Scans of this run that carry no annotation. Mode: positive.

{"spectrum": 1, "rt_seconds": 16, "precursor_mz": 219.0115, "masses": [82.9395, 90.9706, 98.9110, 104.1037, 144.0918, 145.0970, 146.1069, 147.0201, 155.0660, 157.0594, 158.9533, 160.0239, 162.0080, 162.0387, 164.0195, 177.0518, 203.0258, 219.0149], "heights": [51, 56, 9, 11, 100, 11, 6, 7, 5, 6, 13, 64, 10, 12, 5, 12, 9, 20]}

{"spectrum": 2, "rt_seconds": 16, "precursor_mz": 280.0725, "masses": [86.0920, 90.9699, 104.0994, 119.9988, 137.0638, 160.0211, 161.0297, 162.0387, 162.1035, 164.0178, 166.0726, 167.0758, 176.9817, 221.0045, 222.0061, 280.0730], "heights": [4, 3, 23, 5, 2, 3, 3, 14, 4, 7, 64, 10, 4, 65, 2, 100]}

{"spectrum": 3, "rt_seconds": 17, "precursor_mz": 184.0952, "masses": [95.0515, 100.0404, 112.0745, 112.9548, 125.0205, 126.0266, 126.0934, 127.8310, 138.0607, 140.1096, 156.0775, 159.9728, 168.1095, 175.0269], "heights": [29, 38, 29, 45, 100, 56, 38, 31, 32, 44, 32, 22, 24, 32]}

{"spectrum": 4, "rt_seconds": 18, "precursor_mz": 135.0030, "masses": [88.0328, 88.0732, 90.0401, 92.0629, 95.1131, 117.0741, 119.0167, 135.0025], "heights": [2, 1, 3, 4, 2, 2, 10, 100]}

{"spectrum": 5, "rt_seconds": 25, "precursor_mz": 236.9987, "masses": [84.0446, 86.0976, 130.9923, 132.1032, 132.9867, 133.9904, 134.9856, 147.0050, 150.9918, 176.0450, 190.9897, 194.9015, 195.0036, 212.9553, 214.9576, 218.9866, 235.1373, 236.9982], "heights": [5, 19, 4, 50, 32, 3, 5, 6, 4, 3, 3, 5, 5, 3, 7, 3, 4, 100]}

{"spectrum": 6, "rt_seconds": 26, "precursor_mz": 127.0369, "masses": [84.9604, 127.0363], "heights": [8, 100]}

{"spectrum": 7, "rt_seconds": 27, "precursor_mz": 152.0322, "masses": [85.0468, 86.0515, 87.0022, 91.0314, 104.0592, 105.0566, 109.9558, 125.0773, 133.0184, 135.0222, 136.0151, 152.0322], "heights": [3, 7, 3, 3, 5, 5, 5, 5, 3, 6, 4, 100]}

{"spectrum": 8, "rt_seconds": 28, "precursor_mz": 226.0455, "masses": [104.9900, 132.0950, 137.0131, 142.0872, 143.0080, 165.0548, 169.0583, 176.0483, 180.0981, 180.9681, 185.0360, 197.0255, 197.0415, 203.9951, 208.0590, 209.0692, 216.0579, 226.0440], "heights": [6, 4, 4, 5, 6, 6, 4, 7, 7, 4, 4, 5, 5, 5, 5, 4, 4, 100]}

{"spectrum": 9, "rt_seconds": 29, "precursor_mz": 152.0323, "masses": [105.0543, 125.0002, 125.0612, 130.9755, 135.0296, 152.0332], "heights": [10, 7, 9, 11, 8, 100]}

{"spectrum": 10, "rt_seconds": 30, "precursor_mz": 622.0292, "masses": [206.0355, 227.9249, 232.9157, 243.9360, 247.9308, 258.9808, 269.9373, 288.9348, 290.9245, 291.9432, 292.9261, 352.9449, 393.9715, 413.9688, 475.9865, 477.9821, 540.0121, 622.0284], "heights": [3, 5, 4, 3, 3, 3, 3, 5, 7, 4, 5, 4, 5, 4, 3, 3, 15, 100]}

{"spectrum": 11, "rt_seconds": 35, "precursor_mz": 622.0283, "masses": [125.9908, 182.0784, 204.0642, 229.9221, 245.9431, 248.9194, 269.9377, 287.9495, 289.9467, 311.9554, 331.9591, 349.9652, 351.9613, 455.9919, 475.9959, 477.9874, 540.0006, 622.0300], "heights": [3, 4, 3, 4, 2, 2, 6, 2, 3, 3, 6, 2, 2, 2, 4, 6, 11, 100]}

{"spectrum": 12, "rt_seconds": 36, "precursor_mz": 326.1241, "masses": [85.0298, 107.0461, 135.0722, 144.9221, 148.0774, 149.0196, 156.9753, 173.0769, 182.0771, 194.0718, 195.1135, 221.0221, 238.0281, 262.1127, 280.0394, 280.1114, 308.1154, 326.1201], "heights": [12, 15, 10, 14, 20, 22, 11, 12, 22, 14, 11, 10, 11, 17, 14, 22, 31, 100]}

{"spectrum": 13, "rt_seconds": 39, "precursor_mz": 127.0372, "masses": [84.0445, 84.9582, 86.0564, 97.1220, 99.0524, 105.9302, 111.0461, 127.0370], "heights": [6, 27, 4, 4, 4, 4, 5, 100]}

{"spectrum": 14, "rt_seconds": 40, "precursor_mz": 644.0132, "masses": [149.0130, 159.9421, 164.9227, 176.0687, 262.0683, 298.0314, 329.1692, 334.0995, 347.9315, 357.2958, 394.9675, 422.9541, 482.0461, 485.8598, 526.0576, 570.9330, 571.8651, 644.0124], "heights": [11, 11, 11, 14, 15, 13, 14, 14, 15, 13, 12, 14, 11, 14, 12, 11, 11, 100]}

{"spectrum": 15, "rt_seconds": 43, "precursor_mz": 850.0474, "masses": [138.0553, 176.0717, 208.9660, 227.9335, 229.9303, 299.9333, 340.9800, 359.9674, 376.9932, 382.1401, 468.0487, 480.9631, 515.9529, 615.1192, 807.5343, 808.0049, 809.0104, 812.8409], "heights": [9, 19, 9, 10, 9, 9, 8, 11, 9, 13, 9, 11, 9, 11, 10, 100, 38, 8]}

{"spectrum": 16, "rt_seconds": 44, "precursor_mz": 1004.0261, "masses": [80.9464, 159.0278, 212.9191, 252.0056, 258.1292, 399.8497, 525.8997, 542.9164, 623.0475, 661.0935, 663.0815, 792.3485, 839.8151, 922.0024, 943.7678, 943.9232, 943.9945, 944.9791], "heights": [17, 5, 6, 5, 5, 7, 10, 5, 5, 6, 5, 5, 5, 5, 6, 6, 100, 9]}

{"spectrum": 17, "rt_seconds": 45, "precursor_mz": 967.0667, "masses": [182.9737, 223.9853, 226.0473, 229.9228, 247.9297, 250.9202, 340.0592, 402.1501, 438.0179, 518.9273, 565.9520, 579.0367, 671.9415, 677.9791, 789.9707, 921.9098, 922.0102, 924.0447], "heights": [8, 7, 7, 9, 10, 7, 7, 7, 6, 7, 7, 10, 7, 7, 6, 10, 100, 15]}

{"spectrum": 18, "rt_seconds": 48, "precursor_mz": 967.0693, "masses": [169.9552, 203.0503, 239.0958, 251.9124, 361.0208, 404.8421, 433.9441, 434.9535, 472.0151, 548.9755, 565.9744, 655.3540, 773.0431, 790.0129, 795.2054, 922.0115, 922.3440, 923.0116], "heights": [10, 16, 10, 16, 11, 9, 11, 9, 10, 10, 16, 9, 12, 9, 9, 100, 9, 22]}

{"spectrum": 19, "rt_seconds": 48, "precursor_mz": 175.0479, "masses": [84.9607, 106.9914, 131.0052, 131.0353, 155.0377, 160.0783, 175.0511], "heights": [17, 8, 12, 12, 11, 20, 100]}

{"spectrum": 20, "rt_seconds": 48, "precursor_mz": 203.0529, "masses": [84.9607, 97.9693, 108.9608, 116.9669, 118.9438, 132.9682, 133.0655, 136.9510, 141.9586, 142.9682, 145.0486, 159.9680, 160.9906, 161.0149, 163.0217, 179.0019, 179.0201, 203.0524], "heights": [20, 22, 16, 20, 100, 16, 16, 18, 57, 17, 25, 91, 29, 24, 16, 24, 15, 89]}

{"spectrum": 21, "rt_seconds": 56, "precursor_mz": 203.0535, "masses": [84.9426, 84.9586, 97.9677, 113.9634, 118.9424, 128.9519, 132.9715, 136.9538, 140.9864, 141.9588, 142.9786, 155.0733, 159.9705, 174.0392, 174.9977, 176.9842, 178.9998, 203.0502], "heights": [17, 21, 24, 24, 67, 14, 16, 41, 15, 96, 61, 15, 100, 14, 24, 19, 30, 27]}

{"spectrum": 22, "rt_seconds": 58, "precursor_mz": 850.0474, "masses": [165.9400, 175.9896, 211.9476, 236.9644, 245.9375, 257.9437, 297.9298, 431.9425, 470.2766, 472.9406, 563.9822, 593.4930, 605.8862, 656.9790, 686.3750, 690.8196, 807.9908, 809.0168], "heights": [14, 20, 13, 23, 15, 14, 13, 14, 14, 13, 18, 13, 16, 15, 13, 13, 100, 19]}

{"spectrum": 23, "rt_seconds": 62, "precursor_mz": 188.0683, "masses": [84.9541, 108.9532, 109.0659, 117.9385, 126.9872, 131.9910, 132.9440, 134.9607, 135.0670, 143.9351, 145.0655, 146.0099, 146.9903, 160.9944, 163.9415, 173.1168, 179.0173, 188.0685], "heights": [8, 8, 6, 16, 7, 7, 6, 5, 8, 11, 11, 10, 8, 8, 6, 5, 6, 100]}

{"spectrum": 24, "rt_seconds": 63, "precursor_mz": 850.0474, "masses": [173.9904, 210.0489, 227.9214, 237.0338, 299.9232, 307.9706, 391.9335, 432.9539, 547.5816, 567.5645, 583.9597, 594.1254, 599.6188, 643.0036, 675.9812, 678.7335, 807.9984, 850.0581], "heights": [6, 8, 6, 6, 13, 7, 6, 7, 10, 7, 9, 6, 6, 7, 22, 7, 100, 15]}

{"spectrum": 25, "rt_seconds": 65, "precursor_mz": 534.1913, "masses": [120.0796, 149.0540, 167.0576, 167.0853, 174.0518, 186.0163, 192.0607, 213.0828, 222.0407, 240.0603, 243.9488, 365.2419, 369.1146, 371.1216, 386.8748, 387.1227, 402.0199, 439.0857], "heights": [21, 13, 13, 15, 13, 21, 14, 17, 15, 14, 13, 14, 100, 31, 13, 28, 16, 13]}

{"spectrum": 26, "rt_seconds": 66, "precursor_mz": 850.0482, "masses": [120.0828, 173.9875, 183.7853, 188.0744, 211.0577, 227.9243, 228.9172, 319.9388, 363.0540, 526.0642, 582.0570, 654.5320, 686.1061, 703.0847, 807.9959, 808.9996, 809.0655, 850.0550], "heights": [15, 8, 9, 21, 10, 10, 11, 8, 7, 8, 8, 7, 11, 7, 100, 28, 8, 21]}

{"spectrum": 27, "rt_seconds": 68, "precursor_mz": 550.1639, "masses": [120.0810, 166.0797, 176.0193, 192.0080, 204.0293, 217.9662, 223.0664, 236.0234, 238.0109, 278.0092, 307.0886, 339.0863, 384.1176, 385.0445, 385.0878, 442.9220, 450.1909, 539.0292], "heights": [29, 13, 50, 11, 11, 14, 12, 18, 12, 11, 12, 14, 18, 15, 100, 12, 11, 13]}

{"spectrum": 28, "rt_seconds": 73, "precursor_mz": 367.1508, "masses": [154.0646, 173.0603, 182.0686, 184.0772, 188.0737, 194.0978, 202.0852, 203.9444, 212.0750, 230.0806, 247.1050, 254.0711, 259.0246, 276.1195, 279.0770, 314.1122, 351.0258, 367.1503], "heights": [11, 11, 16, 12, 18, 11, 28, 13, 14, 27, 24, 11, 11, 24, 12, 14, 11, 100]}

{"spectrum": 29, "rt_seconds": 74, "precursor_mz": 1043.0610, "masses": [122.0580, 124.0346, 140.0663, 230.9130, 267.9999, 426.9588, 530.9379, 571.5012, 655.9911, 721.0706, 799.4788, 854.8304, 892.7932, 935.0045, 943.5151, 943.9978, 944.9930, 945.9933], "heights": [67, 5, 4, 5, 5, 4, 5, 4, 4, 4, 5, 6, 6, 4, 4, 100, 14, 7]}

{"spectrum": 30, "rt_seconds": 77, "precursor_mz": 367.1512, "masses": [154.0639, 162.0840, 183.0968, 189.0717, 205.0917, 229.0940, 247.1060, 248.9748, 256.0884, 268.0947, 276.1240, 279.0890, 294.1199, 301.1222, 337.2130, 339.2110, 344.8894, 367.1538], "heights": [18, 12, 14, 11, 11, 12, 16, 12, 12, 11, 12, 12, 14, 15, 11, 15, 15, 100]}

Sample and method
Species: Homo sapiens
MS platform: maXis 4G
Preparation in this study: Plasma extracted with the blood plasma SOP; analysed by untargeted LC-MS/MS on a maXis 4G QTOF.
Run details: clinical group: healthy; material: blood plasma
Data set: Nobel twin study blood plasma
MassIVE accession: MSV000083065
